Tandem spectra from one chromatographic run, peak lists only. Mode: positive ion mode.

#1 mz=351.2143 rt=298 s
ions = [(351.2157, 100), (215.0255, 19), (221.0510, 17), (151.1065, 17), (289.1394, 17), (349.1921, 17), (157.1273, 17), (335.1379, 17), (349.3043, 17), (335.1889, 15), (227.0612, 14), (349.6577, 14), (263.0293, 14), (151.9763, 13), (157.0849, 13), (185.1277, 13), (151.0429, 13), (275.8870, 13)]

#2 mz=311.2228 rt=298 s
ions = [(309.2369, 100), (311.2205, 88), (301.1501, 68), (293.2075, 64), (281.1513, 62), (251.0678, 59), (178.1568, 58), (179.1090, 57), (275.1239, 56), (209.1132, 54), (147.1234, 52), (109.0990, 51), (149.0974, 50), (233.1776, 50), (266.1370, 49), (171.0983, 48), (229.0689, 48), (136.0707, 47)]

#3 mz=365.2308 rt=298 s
ions = [(365.2314, 100), (254.1582, 18), (319.1850, 18), (271.1146, 17), (149.0953, 16), (334.1040, 15), (237.1083, 15), (133.1015, 15), (296.1973, 15), (312.1380, 14), (191.1136, 14), (254.0725, 14), (159.0918, 14), (169.1048, 14), (293.1328, 14), (318.0482, 13), (109.1073, 13), (254.0249, 13)]

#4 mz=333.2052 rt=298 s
ions = [(209.0902, 100), (95.0860, 93), (286.0815, 89), (263.0809, 87), (279.2386, 86), (210.2112, 83), (236.0920, 83), (285.2036, 83), (312.7325, 83), (93.0672, 82), (213.0833, 82), (82.9399, 78), (266.1500, 76), (271.1637, 75), (327.1380, 75), (165.0941, 74), (243.1374, 72), (149.0536, 69)]

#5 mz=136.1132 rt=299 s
ions = [(136.1130, 100), (120.0847, 10)]

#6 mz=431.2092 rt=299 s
ions = [(133.0653, 100), (297.1329, 46), (279.1227, 44), (417.2546, 15), (157.1024, 14), (223.0961, 14), (134.0689, 13), (376.8883, 13), (134.0930, 13), (143.0316, 12), (369.2771, 12), (407.8724, 12), (195.1378, 12), (103.0528, 12), (233.0804, 12), (421.1991, 12), (125.0664, 12), (280.1311, 12)]

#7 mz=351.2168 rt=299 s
ions = [(351.2117, 100), (349.2374, 31), (243.1374, 21), (344.4117, 21), (227.0053, 21), (291.1539, 19), (310.2071, 18), (321.1364, 18), (119.0901, 18), (342.1219, 18), (179.0984, 16), (229.1593, 16), (307.1058, 16), (308.2438, 16), (335.1978, 16), (349.2113, 16), (314.2336, 15), (349.1709, 15)]

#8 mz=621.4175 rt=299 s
ions = [(621.4146, 100), (619.3656, 38), (267.1560, 29), (437.2447, 22), (317.1899, 20), (599.2758, 19), (235.1389, 16), (333.2061, 16), (617.8333, 16), (239.0583, 16), (271.1638, 16), (379.1171, 16), (585.3651, 16), (199.1224, 15), (618.3599, 15), (485.2069, 15), (145.1098, 15), (431.1746, 15)]

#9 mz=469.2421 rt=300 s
ions = [(469.2388, 100), (467.2628, 35), (467.2560, 30), (435.2340, 28), (157.1074, 28), (281.2548, 26), (380.1796, 23), (395.0131, 23), (137.1337, 22), (149.1363, 22), (411.6876, 22), (295.0715, 22), (199.0943, 21), (341.2463, 21), (319.1566, 20), (374.7239, 20), (397.6518, 20), (293.2010, 20)]

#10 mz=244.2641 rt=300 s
ions = [(244.2651, 100), (133.1039, 19), (95.0483, 11), (202.1302, 11), (225.1555, 11), (232.0668, 10), (222.0866, 10), (226.2583, 9), (200.2277, 9), (129.9904, 9), (208.0699, 9), (227.1992, 9), (130.9976, 8), (220.9640, 8), (197.1612, 8), (160.0623, 8), (202.1840, 8), (101.0604, 7)]

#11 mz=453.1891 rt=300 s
ions = [(451.2700, 100), (153.0898, 99), (425.6795, 99), (407.1333, 88), (246.0789, 85), (139.0750, 84), (276.0954, 84), (326.1993, 84), (209.1191, 82), (173.1035, 81), (163.0853, 80), (428.1921, 80), (111.1163, 78), (269.2664, 78), (421.2074, 78), (127.1022, 76), (365.1736, 76), (397.2274, 76)]

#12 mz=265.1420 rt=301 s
ions = [(265.1390, 100), (224.1021, 27), (244.0787, 24), (140.0601, 22), (181.0775, 22), (206.0852, 20), (133.0637, 19), (231.0008, 18), (259.1448, 18), (113.0569, 16), (225.0803, 16), (243.1064, 16), (252.1254, 16), (95.0852, 15), (223.9174, 15), (190.8414, 12), (208.2106, 12), (154.1208, 11)]

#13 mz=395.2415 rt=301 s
ions = [(395.2378, 100), (377.2314, 50), (99.0458, 38), (183.1051, 38), (393.2228, 36), (195.0322, 33), (123.1155, 32), (219.1748, 30), (227.1322, 29), (258.1429, 29), (318.1513, 29), (365.1584, 28), (335.2248, 27), (341.1955, 27), (263.1004, 27), (279.1628, 27), (187.1098, 26), (190.1712, 26)]

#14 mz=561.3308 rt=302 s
ions = [(387.2355, 100), (401.2162, 99), (544.3193, 84), (543.3138, 79), (227.1295, 77), (373.2271, 73), (525.3127, 71), (369.2271, 62), (213.1122, 61), (162.1002, 55), (526.3013, 52), (379.2101, 48), (111.0807, 47), (374.2282, 41), (415.2359, 40), (356.2099, 38), (244.1190, 37), (415.2270, 36)]

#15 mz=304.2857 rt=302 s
ions = [(304.2874, 100), (193.0611, 21), (256.2607, 19), (88.0776, 17), (142.0408, 17), (263.1617, 15), (179.0718, 15), (158.9914, 14), (167.0202, 14), (286.2836, 14), (261.1220, 13), (195.0822, 13), (257.2684, 12), (118.0845, 12), (264.0665, 12), (167.0871, 12), (269.2663, 12), (299.1400, 11)]

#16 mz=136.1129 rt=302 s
ions = [(136.1141, 100), (105.9355, 9), (117.9663, 9), (122.0907, 8), (117.9546, 6), (123.9117, 4)]

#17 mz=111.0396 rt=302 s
ions = [(88.0216, 100), (98.0047, 58), (88.0048, 56), (79.0165, 48), (100.0306, 48), (97.0257, 47), (87.0013, 41), (96.0092, 39), (111.0408, 35)]

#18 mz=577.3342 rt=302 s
ions = [(577.3257, 100), (575.3274, 93), (97.1044, 86), (543.3508, 83), (405.2401, 81), (519.3547, 80), (318.1654, 79), (560.7923, 79), (242.1918, 77), (181.1203, 74), (518.2701, 74), (515.3169, 73), (224.0216, 71), (476.2661, 70), (325.1792, 69), (330.1652, 69), (365.1469, 67), (390.2100, 65)]

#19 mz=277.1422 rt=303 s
ions = [(277.1416, 100), (244.0972, 29), (152.0646, 24), (218.1036, 24), (205.0892, 22), (167.1256, 20), (177.1064, 19), (191.0036, 18), (149.1363, 17), (121.1163, 17), (235.1511, 17), (254.0916, 16), (245.2179, 16), (197.0133, 16), (259.1703, 15), (275.3121, 15), (135.0789, 15), (245.1805, 14)]

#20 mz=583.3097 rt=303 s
ions = [(583.3056, 100), (581.3027, 37), (581.3625, 26), (341.1654, 16), (302.1698, 13), (437.2100, 13), (387.2256, 13), (387.2749, 13), (267.1504, 12), (337.1608, 12), (358.2054, 12), (572.1746, 12), (495.2536, 12), (338.1578, 12), (505.0677, 12), (561.1364, 12), (199.0690, 11), (244.0599, 11)]

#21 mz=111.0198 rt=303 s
ions = [(99.0121, 100), (91.0222, 50), (107.0116, 38), (100.9563, 36), (100.1301, 27)]

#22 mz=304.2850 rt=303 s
ions = [(304.2877, 100), (293.7056, 23), (262.0876, 21), (285.2373, 21), (284.1292, 20), (193.0831, 20), (256.2566, 20), (170.0197, 19), (197.0440, 19), (207.0978, 18), (267.1347, 18), (173.1296, 18), (213.9383, 18), (177.1249, 17), (289.7421, 17), (137.0801, 16), (112.9913, 16), (263.1262, 16)]

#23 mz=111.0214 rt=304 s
ions = [(88.0306, 100), (100.0326, 95), (98.9626, 88), (79.0198, 78), (97.0319, 71), (78.0620, 48), (96.0307, 33)]

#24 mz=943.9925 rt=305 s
ions = [(943.9952, 100), (569.3754, 42), (177.0522, 40), (585.0909, 40), (327.8585, 39), (609.2316, 39), (678.4661, 39), (263.2393, 38), (419.1473, 38), (226.9834, 37), (864.5262, 37), (287.0891, 34), (482.2963, 34), (165.1019, 33), (267.1284, 33), (445.2224, 33), (619.3681, 33), (941.4750, 33)]

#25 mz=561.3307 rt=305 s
ions = [(561.3343, 100), (519.6134, 48), (559.3250, 47), (177.0985, 44), (507.3157, 43), (359.2271, 43), (218.1596, 42), (273.0450, 42), (440.1766, 42), (187.1234, 40), (230.0762, 40), (484.1425, 40), (215.0694, 38), (182.0483, 37), (525.3270, 37), (543.3227, 37), (193.1247, 36), (512.3036, 36)]

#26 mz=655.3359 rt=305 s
ions = [(653.3320, 100), (652.3112, 86), (382.1458, 67), (653.4424, 61), (211.1588, 59), (651.3458, 59), (177.1118, 56), (447.2446, 56), (287.0789, 55), (449.3093, 55), (249.1072, 54), (269.1195, 54), (338.1433, 53), (571.3088, 53), (124.0824, 52), (515.2719, 52), (246.1414, 51), (177.0562, 49)]

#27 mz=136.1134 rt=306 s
ions = [(136.1129, 100), (113.0315, 7), (134.0931, 6)]

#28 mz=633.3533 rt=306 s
ions = [(351.2115, 100), (461.2545, 97), (631.4202, 97), (367.2646, 95), (631.3553, 91), (590.3162, 89), (314.1703, 86), (365.0558, 86), (283.1071, 85), (353.2023, 85), (518.3485, 85), (143.1055, 84), (217.1407, 84), (532.0768, 82), (388.2488, 81), (225.1132, 80), (416.2433, 77), (184.0651, 76)]

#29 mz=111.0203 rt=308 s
ions = [(88.0047, 100), (87.0050, 94), (100.0127, 94), (91.0287, 75), (92.9048, 75), (97.0083, 66), (99.0101, 58), (91.8852, 33), (100.0286, 33), (109.0200, 19)]

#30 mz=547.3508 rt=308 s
ions = [(529.3373, 100), (387.2407, 68), (545.3193, 58), (265.1833, 56), (369.2323, 53), (488.2979, 39), (545.2585, 39), (527.3156, 35), (206.1051, 35), (227.1361, 34), (545.2900, 34), (531.3284, 33), (418.1697, 31), (489.9441, 31), (520.3437, 31), (527.5145, 31), (403.1913, 30), (321.9429, 30)]

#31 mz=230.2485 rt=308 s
ions = [(230.2493, 100), (160.0572, 21), (209.0902, 20), (160.0345, 19), (208.1243, 18), (158.0667, 17), (200.1093, 17), (211.0574, 16), (212.8713, 13), (212.2358, 11)]

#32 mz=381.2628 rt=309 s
ions = [(381.2610, 100), (171.0983, 27), (327.1453, 24), (139.1172, 23), (166.1032, 23), (271.0983, 22), (287.1058, 21), (350.2013, 21), (373.2191, 20), (379.2402, 20), (130.0744, 19), (151.1139, 19), (291.1226, 19), (309.2300, 19), (329.1173, 19), (375.2867, 19), (282.0999, 19), (167.1051, 18)]

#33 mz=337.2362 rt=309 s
ions = [(337.2339, 100), (287.1530, 47), (129.9473, 45), (228.1091, 43), (224.1646, 39), (257.1845, 36), (335.1882, 36), (193.0804, 35), (275.1966, 35), (205.1235, 34), (319.1246, 33), (209.0471, 32), (321.1365, 32), (195.1100, 31), (321.2506, 31), (247.1290, 30), (283.2041, 28), (335.2023, 28)]

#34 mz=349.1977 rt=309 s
ions = [(349.1945, 100), (347.1798, 95), (132.1024, 41), (340.6737, 41), (327.2209, 38), (151.0992, 36), (304.1693, 36), (83.0487, 33), (181.9355, 33), (209.0557, 32), (285.1936, 32), (99.0458, 31), (331.1712, 31), (332.2332, 31), (333.7149, 30), (200.1347, 28), (182.1825, 28), (303.1523, 27)]

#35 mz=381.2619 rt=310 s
ions = [(381.2616, 100), (239.1323, 16), (95.0891, 16), (379.2426, 15), (175.1177, 15), (368.1003, 15), (320.3026, 14), (340.3611, 14), (128.1140, 13), (300.1495, 13), (243.1003, 13), (309.2091, 12), (330.6790, 12), (379.2025, 12), (111.0828, 11), (247.0978, 11), (250.1606, 11), (267.1642, 11)]

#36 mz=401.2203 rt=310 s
ions = [(399.6945, 100), (129.0553, 95), (401.2250, 93), (201.1118, 85), (111.0468, 77), (275.1538, 61), (191.0890, 50), (399.2080, 50), (302.6856, 48), (383.2377, 47), (95.0503, 46), (177.0932, 44), (233.1048, 42), (313.1869, 40), (235.1665, 40), (183.0969, 39), (149.1315, 38), (239.2031, 38)]

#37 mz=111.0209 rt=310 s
ions = [(97.0185, 100), (109.0263, 99), (100.0167, 96), (88.0226, 89), (99.0143, 81), (96.0073, 76), (98.0067, 36)]

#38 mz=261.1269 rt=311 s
ions = [(229.0931, 100), (103.0730, 64), (228.0881, 64), (225.1759, 54), (222.1757, 51), (248.1156, 51), (151.1140, 48), (128.9714, 46), (231.1067, 45), (174.9966, 20)]

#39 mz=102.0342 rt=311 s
ions = [(88.0221, 100), (79.0174, 81), (97.0286, 28), (91.0347, 15), (100.0350, 13), (79.0587, 12), (84.9585, 8), (97.8590, 7), (99.9789, 5), (100.1182, 5)]

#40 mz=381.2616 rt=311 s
ions = [(379.2463, 100), (381.2614, 84), (177.1674, 54), (183.0862, 51), (379.3691, 51), (348.1857, 49), (340.0930, 45), (365.2268, 43), (149.1290, 43), (361.2328, 43), (95.0882, 41), (304.8604, 41), (155.1057, 40), (238.1577, 40), (245.1339, 40), (379.2105, 39), (214.0432, 38), (327.1418, 38)]

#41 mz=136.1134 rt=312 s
ions = [(136.1131, 100), (117.9620, 16), (121.0944, 15), (91.0534, 14)]

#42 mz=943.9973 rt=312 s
ions = [(943.9857, 100), (565.3733, 39), (776.0873, 33), (801.1471, 33), (914.8544, 33), (699.3337, 31), (547.3339, 30), (268.2645, 28), (942.2775, 28), (413.2924, 28), (442.2542, 28), (582.3021, 28), (541.3764, 27), (597.3044, 27), (371.3146, 26), (629.3635, 26), (599.2905, 26), (400.1760, 25)]

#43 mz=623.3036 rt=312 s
ions = [(623.3043, 100), (437.2214, 20), (435.2021, 19), (426.1122, 14), (275.1009, 13), (321.1187, 12), (231.2580, 11), (379.2063, 11), (221.1534, 11), (327.1813, 11), (209.0788, 11), (360.2311, 11), (361.1723, 11), (157.0975, 10), (621.3857, 10), (620.4978, 10), (262.1554, 10), (326.1670, 10)]

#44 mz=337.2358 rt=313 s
ions = [(335.1985, 100), (328.1722, 96), (289.1228, 93), (335.2335, 89), (196.0370, 84), (294.2040, 82), (316.1490, 81), (278.0965, 79), (335.2232, 77), (295.7011, 75), (173.9977, 74), (257.2645, 73), (301.1469, 73), (113.0951, 66), (275.1374, 66), (284.0456, 62), (319.1640, 60), (325.1508, 60)]

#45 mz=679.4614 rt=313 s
ions = [(679.4583, 100), (295.1162, 20), (426.1275, 20), (677.3672, 20), (184.0766, 19), (367.2058, 18), (245.1496, 15), (512.1326, 14), (346.2057, 14), (172.0813, 14), (124.0780, 13), (141.0866, 13), (205.1407, 13), (227.1784, 13), (229.0510, 13), (365.1346, 13), (620.3693, 13), (315.2331, 13)]

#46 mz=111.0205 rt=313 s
ions = [(100.0314, 100), (88.0235, 73), (100.0128, 59)]

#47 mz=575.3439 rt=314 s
ions = [(539.3249, 100), (387.2374, 82), (227.1282, 76), (557.3294, 67), (575.3466, 66), (415.2420, 64), (369.2286, 62), (171.1014, 61), (388.2530, 49), (259.1690, 42), (245.1407, 41), (217.1475, 38), (539.3810, 38), (573.3197, 38), (135.0813, 37), (558.3207, 37), (157.0825, 36), (125.0969, 34)]

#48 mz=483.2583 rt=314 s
ions = [(483.2571, 100), (273.1601, 16), (239.1261, 11), (481.2628, 11), (308.1601, 11), (211.1048, 9), (473.2741, 9), (212.0997, 9), (197.0832, 9), (194.1106, 9), (283.1071, 9), (177.1171, 8), (330.1870, 8), (189.0940, 8), (240.8033, 8), (255.1873, 8), (397.1560, 8), (348.1783, 8)]

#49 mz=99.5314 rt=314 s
ions = [(88.0253, 100), (79.0192, 98)]

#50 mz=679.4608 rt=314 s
ions = [(679.4604, 100), (438.2024, 14), (677.3958, 10), (400.6699, 9), (677.3229, 9), (676.8394, 9), (677.3406, 8), (195.1017, 8), (507.1543, 8), (538.2830, 8), (165.0840, 8), (556.3195, 8), (464.2899, 7), (412.1483, 7), (667.1660, 7), (492.2246, 7), (247.1322, 7), (87.0478, 7)]

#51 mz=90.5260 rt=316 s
ions = [(88.0239, 100), (79.0179, 28), (90.5225, 23)]

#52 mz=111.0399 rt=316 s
ions = [(87.0051, 100), (88.0235, 67), (100.0116, 57), (102.0351, 55), (100.0277, 49), (79.0163, 48), (90.0082, 48), (99.0137, 43), (98.9607, 43), (89.0215, 42), (101.0864, 35), (106.9375, 25)]

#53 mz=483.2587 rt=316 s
ions = [(481.2793, 100), (483.2581, 63), (263.1651, 49), (481.2439, 44), (204.8871, 32), (207.0120, 31), (403.2715, 29), (197.1283, 28), (388.1843, 28), (195.1157, 27), (321.1581, 27), (105.1137, 26), (139.1102, 26), (152.1187, 26), (237.1330, 26), (99.0438, 26), (362.1224, 26), (236.2084, 25)]

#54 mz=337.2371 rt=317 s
ions = [(337.2332, 100), (335.2215, 16), (335.1846, 14), (127.0799, 12), (153.0962, 11), (175.1099, 11), (295.0239, 11), (329.1861, 10), (316.7260, 10), (195.0740, 10), (203.0453, 10), (254.1616, 10), (258.8887, 10), (93.0661, 9), (210.1508, 9), (209.0530, 9), (182.0564, 8), (279.1662, 8)]

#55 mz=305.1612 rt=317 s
ions = [(123.0471, 100), (113.0548, 83), (250.2267, 82), (107.0837, 79), (191.1551, 75), (295.1333, 72), (227.0644, 68), (271.1247, 65), (257.0953, 62), (249.2078, 61), (264.1572, 61), (265.0054, 60), (199.1141, 56), (252.1350, 56), (263.0747, 54), (135.1183, 53), (288.1558, 51), (178.9893, 50)]

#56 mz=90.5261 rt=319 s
ions = [(79.0200, 100), (88.0215, 44), (89.0195, 28)]

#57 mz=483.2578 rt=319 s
ions = [(483.2545, 100), (145.1002, 17), (239.1198, 14), (481.2746, 14), (161.1391, 12), (435.1424, 12), (137.0940, 11), (330.9718, 11), (259.0452, 11), (381.2433, 11), (481.3076, 11), (153.1241, 11), (241.0749, 11), (353.1266, 10), (437.2914, 10), (194.0993, 10), (185.0436, 9), (325.2221, 9)]

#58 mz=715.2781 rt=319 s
ions = [(177.0542, 100), (137.0596, 22), (353.1015, 13), (189.0922, 13), (327.1578, 11), (247.0573, 11), (145.0293, 10), (178.0560, 9), (295.1280, 8), (176.1541, 7), (713.4202, 7), (118.0390, 7), (713.3649, 7), (151.0771, 6), (222.1250, 6), (225.0443, 6), (494.6777, 6), (652.3207, 6)]

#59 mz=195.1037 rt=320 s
ions = [(167.0709, 100), (195.1020, 61), (95.0492, 31), (168.0841, 25), (135.1113, 24), (149.0583, 24), (136.0730, 22), (154.9644, 22), (127.1448, 20), (162.2096, 20), (139.0421, 18), (132.9500, 18), (105.0749, 16), (82.0235, 16)]

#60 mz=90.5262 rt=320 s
ions = [(79.0168, 100), (88.0247, 43), (88.0085, 39), (87.0236, 29)]

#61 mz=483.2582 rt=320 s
ions = [(483.2572, 100), (481.2598, 46), (239.1314, 27), (319.1628, 26), (481.3301, 24), (353.1435, 23), (107.0980, 23), (181.0881, 22), (197.1334, 21), (212.0967, 21), (370.7318, 21), (365.2913, 19), (451.1418, 19), (467.7223, 19), (217.0732, 18), (274.1443, 18), (321.1436, 18), (325.1576, 18)]

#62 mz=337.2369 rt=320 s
ions = [(337.2322, 100), (335.2180, 93), (139.0773, 37), (314.6677, 35), (123.0801, 34), (111.0387, 33), (162.0651, 32), (174.0027, 30), (319.1814, 28), (289.1767, 27), (189.1351, 26), (263.1907, 26), (195.1100, 26), (278.1859, 26), (205.0835, 25), (297.1022, 25), (279.1968, 23), (101.9566, 22)]

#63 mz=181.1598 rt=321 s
ions = [(181.1599, 100), (139.1150, 21), (137.1339, 20), (123.1150, 15), (141.9571, 14), (110.1055, 12), (158.9740, 12), (163.1469, 11), (164.1521, 10), (111.0797, 9), (143.9926, 9), (103.0549, 6), (135.1161, 4)]

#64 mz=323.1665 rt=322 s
ions = [(323.1649, 100), (176.0845, 44), (321.2011, 26), (172.0970, 25), (181.1044, 25), (303.1188, 24), (267.0993, 24), (145.0669, 23), (289.1703, 22), (187.1127, 22), (188.0769, 21), (230.1341, 21), (264.0797, 20), (174.1422, 20), (229.1053, 20), (227.0855, 19), (265.0800, 19), (290.1356, 19)]

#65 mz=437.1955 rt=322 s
ions = [(435.2650, 100), (245.1185, 45), (165.1685, 45), (430.2252, 41), (179.1039, 39), (125.0910, 37), (123.0449, 36), (329.2296, 33), (417.2511, 33), (133.0948, 31), (390.2930, 31), (249.1042, 31), (422.2333, 31), (315.0778, 30), (347.1581, 30), (398.1247, 29), (211.0925, 29), (349.0630, 29)]

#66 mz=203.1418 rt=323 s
ions = [(203.1429, 100), (171.0776, 23), (160.9852, 18), (196.9743, 18), (113.9369, 17), (161.0635, 14), (171.1115, 12), (158.0619, 5), (159.0041, 4)]

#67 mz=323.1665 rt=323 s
ions = [(323.1683, 100), (321.2127, 51), (307.1968, 42), (259.1684, 42), (305.1730, 42), (88.0235, 37), (144.0570, 34), (193.1175, 33), (254.1171, 33), (149.1315, 32), (202.1020, 32), (133.0649, 31), (302.1631, 31), (321.2544, 31), (179.1065, 29), (117.0832, 29), (263.1457, 29), (177.0880, 28)]

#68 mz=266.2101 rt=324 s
ions = [(218.9805, 100), (198.9849, 86), (154.1233, 78), (109.1094, 73), (213.0399, 73), (149.0926, 67), (99.9690, 62), (167.0691, 58), (222.1104, 58), (207.1008, 55), (151.1189, 47), (263.0617, 36), (115.0356, 22), (215.1715, 21), (244.7601, 18)]

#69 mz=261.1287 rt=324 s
ions = [(261.1276, 100), (208.0987, 52), (143.1269, 50), (107.0693, 45), (203.1700, 44), (222.1778, 40), (240.1305, 38), (201.1638, 36), (209.1220, 35), (221.1090, 35), (140.0060, 32), (242.1579, 32), (203.1426, 31), (222.1863, 29), (204.1414, 21), (248.1375, 12)]

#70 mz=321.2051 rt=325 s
ions = [(321.2054, 100), (167.0666, 40), (176.0764, 33), (145.0404, 30), (136.9171, 29), (131.0866, 28), (263.0973, 28), (227.0793, 27), (265.1770, 26), (217.1495, 24), (194.0662, 24), (165.0840, 23), (227.1113, 22), (135.1160, 21), (279.1628, 21), (281.1515, 20), (319.1891, 20), (319.2385, 20)]

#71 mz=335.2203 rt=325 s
ions = [(335.2175, 100), (333.2026, 19), (225.0893, 18), (307.7130, 16), (321.2293, 16), (313.1727, 15), (174.1367, 15), (235.1137, 15), (294.2551, 14), (264.1150, 13), (170.1183, 13), (147.1138, 12), (333.1227, 11), (293.1329, 11), (135.0812, 11), (171.1010, 11), (317.2112, 10), (138.0582, 10)]

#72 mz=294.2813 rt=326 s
ions = [(294.2823, 100), (277.2217, 38), (119.0814, 37), (278.2225, 36), (253.0711, 33), (265.2061, 33), (278.9466, 33), (127.1112, 32), (283.0969, 32), (151.1115, 29), (99.0844, 29), (196.1985, 29), (211.0864, 28), (212.1345, 27), (243.2088, 25), (277.1758, 25), (253.1313, 25), (214.8067, 24)]

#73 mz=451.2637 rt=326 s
ions = [(451.2664, 100), (449.2487, 40), (263.1542, 39), (449.2982, 39), (295.1365, 28), (389.2177, 26), (269.1325, 23), (293.2011, 22), (211.0893, 22), (93.0661, 22), (259.1512, 22), (372.9040, 21), (265.1478, 20), (267.1543, 19), (391.7172, 19), (378.2922, 17), (448.2594, 17), (101.0604, 17)]

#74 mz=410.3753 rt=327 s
ions = [(410.3741, 100), (376.3163, 19), (338.3416, 12), (367.3647, 8), (95.0832, 7), (193.1956, 5), (280.2609, 5), (348.3198, 4), (351.3397, 4), (196.1684, 4), (170.1545, 4), (266.2453, 4), (350.3428, 4), (303.3040, 4), (296.2919, 4), (322.3160, 4), (154.1231, 3), (358.3060, 3)]

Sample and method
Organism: Homo sapiens
Acquired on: maXis
This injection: method: maXis Impact, ESI positive; extract: ethanol-water (1:1); time: 4 months after first collection (Time2); material: phone surface swab
Title: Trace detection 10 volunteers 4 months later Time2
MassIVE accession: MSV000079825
